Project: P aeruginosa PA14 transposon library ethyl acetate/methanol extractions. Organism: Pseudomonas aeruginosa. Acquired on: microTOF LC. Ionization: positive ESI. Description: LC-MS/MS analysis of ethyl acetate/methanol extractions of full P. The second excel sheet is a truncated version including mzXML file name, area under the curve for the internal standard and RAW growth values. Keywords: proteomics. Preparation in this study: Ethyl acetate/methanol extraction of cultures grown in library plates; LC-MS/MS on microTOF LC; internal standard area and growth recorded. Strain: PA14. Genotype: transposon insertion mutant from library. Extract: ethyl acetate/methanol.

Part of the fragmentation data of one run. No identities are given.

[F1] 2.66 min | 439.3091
main peaks [above 20% of base peak]: 183.150,211.146,229.156. other peaks [below 20%]: 70.068,86.097,98.061,116.072,184.152,212.148,324.229,326.208,327.209.

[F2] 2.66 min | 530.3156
main peaks [above 20% of base peak]: 155.084,229.156,286.179,383.228. other peaks [below 20%]: 120.082,127.087,156.085,217.132,230.158,245.131,270.144,284.142,337.219,384.229.

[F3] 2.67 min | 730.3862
main peaks [above 20% of base peak]: 217.134,244.168. other peaks [below 20%]: 129.103,147.114,167.082,226.156,245.166,340.136,341.143,391.236,459.212,487.207,488.292,489.280.

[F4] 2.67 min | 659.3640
main peaks [above 20% of base peak]: 169.099,199.108,227.104,344.181. other peaks [below 20%]: 120.083,141.105,229.120,245.122,288.170,316.164,326.181,345.186,491.248,588.302.

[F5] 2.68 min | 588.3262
main peaks [above 20% of base peak]: 183.144,199.105,217.133,227.104,247.128,344.181. other peaks [below 20%]: 120.076,211.132,213.083,229.126,245.129,326.176,391.195,491.253.

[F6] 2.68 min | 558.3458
main peaks [above 20% of base peak]: 263.139,360.193,361.198. other peaks [below 20%]: 98.064,126.059,171.149,195.109,199.140,229.158,230.156,264.140,327.210,344.185,362.192.

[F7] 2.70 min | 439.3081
main peaks [above 20% of base peak]: 183.151,211.147. other peaks [below 20%]: 70.067,86.098,116.073,184.152,212.148,229.155,230.154,324.227,326.208.

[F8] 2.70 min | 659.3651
main peaks [above 20% of base peak]: 227.104,344.184. other peaks [below 20%]: 120.084,141.104,169.100,199.110,217.138,229.119,245.127,247.128,298.158,316.167,345.186,491.254.

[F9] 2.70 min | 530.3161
main peaks [above 20% of base peak]: 155.083,229.157,286.178,383.230. other peaks [below 20%]: 70.065,120.084,127.090,156.083,217.134,230.159,245.129,284.149,384.230,393.209.

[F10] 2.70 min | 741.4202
main peaks [above 20% of base peak]: 155.082,183.151,230.114,337.225,365.214,484.290,512.287. other peaks [below 20%]: 217.134,252.134,371.208,440.237,485.295,513.294,594.320.

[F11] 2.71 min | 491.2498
main peaks [above 20% of base peak]: 104.053,201.108,217.135,229.105,245.130,263.139,360.192,376.174. other peaks [below 20%]: 120.085,121.084,181.102,246.131,328.171,359.163.

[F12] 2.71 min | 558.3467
main peaks [above 20% of base peak]: 263.139,360.192,361.195. other peaks [below 20%]: 70.065,167.120,171.149,195.113,199.149,211.147,229.155,245.122,264.142,362.196.

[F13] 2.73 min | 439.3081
main peaks [above 20% of base peak]: 183.150,211.146,229.155,326.208. other peaks [below 20%]: 70.067,86.096,98.060,116.072,126.057,184.152,212.147,226.151,230.153,255.164.

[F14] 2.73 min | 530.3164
main peaks [above 20% of base peak]: 155.082,229.155,286.175. other peaks [below 20%]: 70.067,120.086,127.087,217.134,218.130,230.157,245.126,270.142,284.140,337.226,383.231.

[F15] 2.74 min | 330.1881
main peaks [above 20% of base peak]: 70.067,72.082,102.055,120.081,141.101,169.096,183.113,217.133,245.137,270.155,298.152. other peaks [below 20%]: 152.083,199.112,299.154.

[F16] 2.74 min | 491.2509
main peaks [above 20% of base peak]: 104.055,120.084,201.110,217.135,229.104,245.129,263.139,376.166. other peaks [below 20%]: 116.073,181.093,218.136,246.140,328.170,360.190.

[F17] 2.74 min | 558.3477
main peaks [above 20% of base peak]: 263.139,360.192. other peaks [below 20%]: 70.065,126.050,166.091,195.110,199.146,264.142,327.207,361.191,362.194.

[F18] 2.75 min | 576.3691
main peaks [above 20% of base peak]: 183.143,211.143,223.155,251.148,252.156,326.207. other peaks [below 20%]: 110.073,178.135,227.098,299.083,344.186,433.311,461.280,494.674.

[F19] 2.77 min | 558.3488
main peaks [above 20% of base peak]: 263.141,360.192. other peaks [below 20%]: 70.069,166.091,167.115,171.147,195.115,199.137,211.136,264.142,330.176,361.190,362.200,425.161.

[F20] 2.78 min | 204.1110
main peaks [above 20% of base peak]: 158.058,159.069,160.074,172.075,202.125. other peaks [below 20%]: 77.038,116.052,130.067,144.045,146.058,162.041,163.053,174.053,176.080.

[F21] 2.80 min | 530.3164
main peaks [above 20% of base peak]: 127.088,155.083,229.156. other peaks [below 20%]: 70.065,120.083,183.148,217.132,230.160,245.131,284.140,286.177,302.149,383.228,384.229.

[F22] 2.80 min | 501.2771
main peaks [above 20% of base peak]: 120.082,136.076,155.081,183.151,213.090,229.097,230.114,231.122,233.126,240.169,252.136,261.124,337.223,399.203.

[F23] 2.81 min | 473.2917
main peaks [above 20% of base peak]: 217.135,229.157. other peaks [below 20%]: 102.094,115.083,126.050,181.129,230.158,235.161,245.133,263.137,270.120,310.152,376.167,382.021.

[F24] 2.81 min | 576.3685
main peaks [above 20% of base peak]: 183.150,211.146,223.157,251.148,326.208. other peaks [below 20%]: 110.074,116.073,136.075,143.077,229.148,252.157,287.804,376.213,475.707.

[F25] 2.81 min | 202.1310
main peaks [above 20% of base peak]: 159.069. other peaks [below 20%]: 105.071,120.041,130.078,158.060,162.066,173.088,175.064,179.068,200.069,200.142.

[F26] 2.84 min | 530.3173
main peaks [above 20% of base peak]: 155.082,229.157. other peaks [below 20%]: 70.067,120.084,127.088,217.134,230.159,245.128,274.158,284.141,286.176,302.151,383.234,399.197.

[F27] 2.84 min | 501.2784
main peaks [above 20% of base peak]: 155.081,213.091,217.136,230.114,252.140,261.126,337.224. other peaks [below 20%]: 136.078,183.154,233.128,240.168,245.128,301.192,365.219.

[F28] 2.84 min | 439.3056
main peaks [above 20% of base peak]: 70.067,183.149,229.158,326.211,327.205. other peaks [below 20%]: 120.079,129.103,211.137,216.102,222.103,226.154,230.161,320.167,389.210.

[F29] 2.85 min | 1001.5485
main peaks [above 20% of base peak]: 155.082,183.152,230.115,233.127,252.129,261.125,337.224,338.227,365.218,594.326,772.409. other peaks [below 20%]: 213.086,390.184,408.196.

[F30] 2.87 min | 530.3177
main peaks [above 20% of base peak]: 127.088,155.083,229.157. other peaks [below 20%]: 70.066,120.082,183.150,217.133,230.158,245.128,274.156,284.141,302.151,376.224.

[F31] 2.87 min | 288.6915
main peaks [above 20% of base peak]: 70.065,110.073,116.073,178.133,223.155,251.149. other peaks [below 20%]: 81.056,83.062,111.068,138.075,145.050,167.152,171.123,224.172.

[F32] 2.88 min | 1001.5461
main peaks [above 20% of base peak]: 155.083,183.150,230.115,337.222,338.230,365.219,399.202,594.325. other peaks [below 20%]: 233.130,252.135,302.159,595.330,596.332,772.409.

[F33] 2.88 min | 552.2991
main peaks [above 20% of base peak]: 136.075,183.151,211.150,229.149,296.143,324.134,342.145,439.196,440.201. other peaks [below 20%]: 244.130,285.121,326.202,337.234,409.199.

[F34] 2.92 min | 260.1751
main peaks [above 20% of base peak]: 125.044,132.067,147.070,159.068,160.068,162.056,172.075,175.062,242.155. other peaks [below 20%]: 103.056,146.066,176.059,188.066,190.082.

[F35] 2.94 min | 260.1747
main peaks [above 20% of base peak]: 159.068,162.056,175.063,186.089,188.075. other peaks [below 20%]: 104.048,146.061,147.068,160.076,176.061,189.081,210.091,242.119,258.153.

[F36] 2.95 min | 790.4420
main peaks [above 20% of base peak]: 229.154,383.227. other peaks [below 20%]: 136.078,155.079,217.132,230.159,233.127,234.132,261.123,286.181,384.233,408.201,530.301,628.358.

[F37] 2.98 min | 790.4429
main peaks [above 20% of base peak]: 229.154,233.129,383.228,384.233. other peaks [below 20%]: 127.090,136.078,155.085,217.131,245.133,261.128,286.177,399.207,408.191,530.307.

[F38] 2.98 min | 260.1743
main peaks [above 20% of base peak]: 92.050,103.056,120.076,159.070,162.058,172.081,174.054,175.067,186.092,188.072,214.128,230.154. other peaks [below 20%]: 103.944,144.047.

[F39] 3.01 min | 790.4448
main peaks [above 20% of base peak]: 229.154,233.130,286.177,383.229,384.230. other peaks [below 20%]: 136.079,155.082,230.157,245.131,252.137,261.122,390.181,408.193,530.300.

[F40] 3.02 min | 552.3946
main peaks [above 20% of base peak]: 183.148,211.147,229.155. other peaks [below 20%]: 126.081,143.070,212.151,215.119,230.156,306.217,308.224,310.927,323.127,324.229,339.144.

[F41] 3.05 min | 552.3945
main peaks [above 20% of base peak]: 183.152,211.143,229.155. other peaks [below 20%]: 70.067,212.152,230.157,235.114,251.140,296.223,301.192,306.214,324.235,325.226,342.234.

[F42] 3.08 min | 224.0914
main peaks [above 20% of base peak]: 179.061,207.057. other peaks [below 20%]: 152.051,153.048,170.065,172.058,180.063,181.077,196.089,197.073,208.062.

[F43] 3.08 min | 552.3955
main peaks [above 20% of base peak]: 183.149,211.144,229.155. other peaks [below 20%]: 70.065,98.064,212.145,230.162,231.158,259.050,306.204,307.016,439.302,449.500,487.231.

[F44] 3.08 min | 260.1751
main peaks [above 20% of base peak]: 146.060,159.069,175.064,176.066,242.151. other peaks [below 20%]: 142.065,148.076,151.179,162.059,172.075,174.054,186.083,196.068,214.125.

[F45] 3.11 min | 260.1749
main peaks [above 20% of base peak]: 158.061,159.068,162.053,175.066,186.088. other peaks [below 20%]: 160.073,173.088,176.067,185.062,188.077,200.106,210.138,242.152,258.153.

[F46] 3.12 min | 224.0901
main peaks [above 20% of base peak]: 179.061,207.056. other peaks [below 20%]: 130.039,150.037,152.049,153.050,170.058,178.035,180.063,181.078,192.003,197.070,208.062,222.093.

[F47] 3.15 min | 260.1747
main peaks [above 20% of base peak]: 147.066,159.069,162.058,172.082,175.064. other peaks [below 20%]: 146.061,176.066,184.078,187.097,188.079,196.078,199.088,242.151,258.158.

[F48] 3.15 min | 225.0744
main peaks [above 20% of base peak]: 179.064,207.057. other peaks [below 20%]: 120.041,152.055,153.050,161.102,162.053,172.059,178.035,180.062,181.070,197.073,198.073,209.021.

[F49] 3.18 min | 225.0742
main peaks [above 20% of base peak]: 152.051,179.062,180.065,207.054. other peaks [below 20%]: 92.044,120.046,121.028,130.039,150.045,178.033,181.078,196.087,197.070,208.055.

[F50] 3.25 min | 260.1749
main peaks [above 20% of base peak]: 159.066,162.057,172.076,175.065,176.070,186.087,188.069. other peaks [below 20%]: 103.056,130.070,146.065,147.080,158.062,160.072,189.084.

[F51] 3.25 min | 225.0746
main peaks [above 20% of base peak]: 179.063,180.062,207.059. other peaks [below 20%]: 81.038,120.038,125.043,128.048,150.045,152.051,153.042,183.070,184.092,199.079,209.030.

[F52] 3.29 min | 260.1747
main peaks [above 20% of base peak]: 159.069,175.062,176.068,186.088. other peaks [below 20%]: 146.061,147.064,158.059,160.071,162.059,172.072,184.077,188.072,200.105,258.147.

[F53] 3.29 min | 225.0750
main peaks [above 20% of base peak]: 179.062,207.058. other peaks [below 20%]: 91.055,130.039,152.048,153.047,170.060,171.054,178.037,180.066,184.075,197.073,198.082,208.057.

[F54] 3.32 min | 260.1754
main peaks [above 20% of base peak]: 159.071,172.075,175.064,176.069. other peaks [below 20%]: 105.034,146.064,147.071,160.079,162.060,186.090,187.095,188.068,214.132,258.151.

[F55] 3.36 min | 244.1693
main peaks [above 20% of base peak]: 159.067,172.074,184.075,244.169. other peaks [below 20%]: 120.076,136.097,144.045,150.053,154.077,160.079,164.060,175.068,210.091,242.158.

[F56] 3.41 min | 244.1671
main peaks [above 20% of base peak]: 160.076,162.056,172.078,175.066,212.110,244.170. other peaks [below 20%]: 128.047,144.054,154.069,158.058,159.071,168.076,186.081,216.102.

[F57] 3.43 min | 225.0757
main peaks [above 20% of base peak]: 179.061,207.055. other peaks [below 20%]: 130.041,152.050,153.044,170.058,171.062,180.063,187.812,197.074,208.060.

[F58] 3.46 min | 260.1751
main peaks [above 20% of base peak]: 159.068,175.063. other peaks [below 20%]: 146.060,147.067,158.061,160.072,162.054,163.057,172.075,174.055,176.069,186.087,188.070,214.122.

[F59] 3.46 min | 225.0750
main peaks [above 20% of base peak]: 179.062,207.056. other peaks [below 20%]: 120.041,128.040,152.048,154.053,170.057,172.074,180.060,181.105,184.074,189.168,203.064,208.045.

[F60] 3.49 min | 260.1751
main peaks [above 20% of base peak]: 147.068,159.067,160.070,172.076,175.062,186.091,188.071. other peaks [below 20%]: 130.068,146.063,158.060,162.056,163.059,176.065,187.091.

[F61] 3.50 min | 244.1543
main peaks [above 20% of base peak]: 159.068,172.077,184.079. other peaks [below 20%]: 105.038,128.062,132.045,145.056,154.076,156.077,160.079,168.076,185.077,212.110,242.155.

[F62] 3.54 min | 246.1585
main peaks [above 20% of base peak]: 159.069,244.169. other peaks [below 20%]: 120.076,128.047,148.875,156.079,160.074,163.041,172.080,175.063,184.072,185.086,186.051,189.075.

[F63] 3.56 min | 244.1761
main peaks [above 20% of base peak]: 159.067,160.080,172.074,175.059,184.072,242.157. other peaks [below 20%]: 120.076,155.075,170.065,173.079,185.090,186.060,197.096,199.089.

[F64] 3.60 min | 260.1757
main peaks [above 20% of base peak]: 146.060,147.069,159.068,172.076,175.062,186.091,188.068. other peaks [below 20%]: 158.063,162.057,176.068,184.076,198.093,200.107,258.148.

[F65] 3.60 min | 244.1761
main peaks [above 20% of base peak]: 159.068,172.074,175.061. other peaks [below 20%]: 146.063,147.065,158.060,160.073,162.053,163.978,173.080,174.064,184.078,186.086,242.156.

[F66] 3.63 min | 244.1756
main peaks [above 20% of base peak]: 159.069,172.077,175.061,184.077,185.079. other peaks [below 20%]: 84.043,130.067,146.060,158.066,160.069,170.057,173.087,186.086,242.151.

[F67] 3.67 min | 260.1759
main peaks [above 20% of base peak]: 158.060,159.068,172.074,175.062,186.089. other peaks [below 20%]: 146.061,147.069,160.071,162.055,176.068,184.074,188.072,198.090,258.155.

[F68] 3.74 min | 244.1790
main peaks [above 20% of base peak]: 159.068,160.066,172.078. other peaks [below 20%]: 146.061,158.063,168.080,173.083,175.064,184.076,185.082,186.091,197.089,202.094,242.154.

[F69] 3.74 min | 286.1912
main peaks [above 20% of base peak]: 156.085,158.061,159.066,172.081,175.064,183.067,184.076,186.058,198.090,202.085,212.101,270.185,271.188. other peaks [below 20%]: 174.062.

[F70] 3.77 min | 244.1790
main peaks [above 20% of base peak]: 159.068,172.074. other peaks [below 20%]: 158.061,160.069,173.083,175.062,184.076,185.085,186.089,199.096,200.065,214.120,216.101,242.155.

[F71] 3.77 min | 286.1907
main peaks [above 20% of base peak]: 159.067,184.077,198.092,270.185. other peaks [below 20%]: 146.066,147.063,160.074,162.057,172.075,177.092,186.091,199.095,240.140,271.186.

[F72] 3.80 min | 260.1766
main peaks [above 20% of base peak]: 159.068,162.056,172.075,175.063,186.091. other peaks [below 20%]: 146.061,147.066,158.061,160.071,176.067,187.094,188.072,214.122,258.154.

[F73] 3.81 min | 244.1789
main peaks [above 20% of base peak]: 159.067,172.074,242.154. other peaks [below 20%]: 130.067,146.058,147.069,158.060,170.057,173.086,175.061,184.078,185.086,186.173,188.067.

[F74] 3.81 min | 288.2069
main peaks [above 20% of base peak]: 159.069,270.187. other peaks [below 20%]: 147.069,158.069,160.074,172.075,173.080,174.054,183.070,184.075,198.091,200.104,271.188,286.182.

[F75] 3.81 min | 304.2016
main peaks [above 20% of base peak]: 159.071,176.069,188.070,286.181. other peaks [below 20%]: 116.045,136.111,144.050,160.075,174.057,175.059,184.100,200.090,284.158,285.163.

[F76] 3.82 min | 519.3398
main peaks [above 20% of base peak]: 260.166. other peaks [below 20%]: 116.073,156.140,159.069,207.980,214.129,226.129,241.150,251.170,258.149,259.154,261.164,325.146,393.770.

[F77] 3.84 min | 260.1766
main peaks [above 20% of base peak]: 159.069,162.055,172.076,175.063,186.091. other peaks [below 20%]: 146.060,147.068,158.061,160.071,176.067,184.075,188.072,198.093,258.152.

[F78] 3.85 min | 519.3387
main peaks [above 20% of base peak]: 258.150,260.165. other peaks [below 20%]: 144.051,159.071,188.057,198.091,242.146,259.153,261.172,262.165,312.153,333.987,365.217,476.097.

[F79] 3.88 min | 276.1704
main peaks [above 20% of base peak]: 146.059,159.070,175.062,188.069,274.181. other peaks [below 20%]: 110.062,147.051,156.141,172.075,176.073,177.069,186.089,202.086,229.169.

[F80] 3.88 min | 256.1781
main peaks [above 20% of base peak]: 159.070,184.077,198.091. other peaks [below 20%]: 156.081,158.059,162.055,172.077,174.057,175.064,183.068,185.079,186.054,188.072,212.106.

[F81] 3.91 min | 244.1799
main peaks [above 20% of base peak]: 159.069,172.076. other peaks [below 20%]: 130.068,158.061,160.072,173.084,184.078,185.082,242.151.

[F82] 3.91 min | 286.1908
main peaks [above 20% of base peak]: 145.051,146.058,159.066,162.058,171.064,172.079,174.055,175.063,176.072,183.068,184.073,198.088,216.101,244.173.

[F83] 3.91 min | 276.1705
main peaks [above 20% of base peak]: 175.064,188.075,274.177. other peaks [below 20%]: 133.050,147.072,159.069,172.077,176.063,189.081,191.061,202.095,205.972,230.114,273.200.

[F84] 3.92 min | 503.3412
main peaks [above 20% of base peak]: 244.171. other peaks [below 20%]: 125.093,159.069,229.091,242.156,245.169,260.168,261.174,276.191,298.146,299.998,315.201,329.100,365.118.

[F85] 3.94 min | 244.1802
main peaks [above 20% of base peak]: 159.069,172.077. other peaks [below 20%]: 130.064,158.060,160.071,173.083,184.074,186.058,242.159.

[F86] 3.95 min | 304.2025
main peaks [above 20% of base peak]: 286.181,287.182. other peaks [below 20%]: 130.068,158.059,159.070,160.074,162.050,172.079,175.056,184.073,185.079,198.087,212.107,240.135.

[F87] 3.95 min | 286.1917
main peaks [above 20% of base peak]: 144.077,158.058,159.069,160.078,162.049,172.078,174.055,175.060,184.075,197.078,198.091,199.092,240.133,268.167.

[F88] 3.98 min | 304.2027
main peaks [above 20% of base peak]: 175.063,286.181,287.184. other peaks [below 20%]: 146.058,159.071,176.073,184.081,186.053,188.068,198.089,202.091,212.106,214.089,284.200.

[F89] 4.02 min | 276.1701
main peaks [above 20% of base peak]: 175.064,188.072,274.181. other peaks [below 20%]: 145.043,146.056,147.064,159.068,162.053,176.069,186.098,189.081,202.088,203.087,273.206.

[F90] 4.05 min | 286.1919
main peaks [above 20% of base peak]: 159.068,162.058,172.076,175.065,183.067,184.079,198.090,199.096. other peaks [below 20%]: 129.066,130.063,146.060,158.061,186.060,212.105.

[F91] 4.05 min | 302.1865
main peaks [above 20% of base peak]: 146.057,158.058,159.067,176.072,286.180. other peaks [below 20%]: 116.052,146.999,175.064,186.055,188.065,198.089,201.082,202.102,214.082.
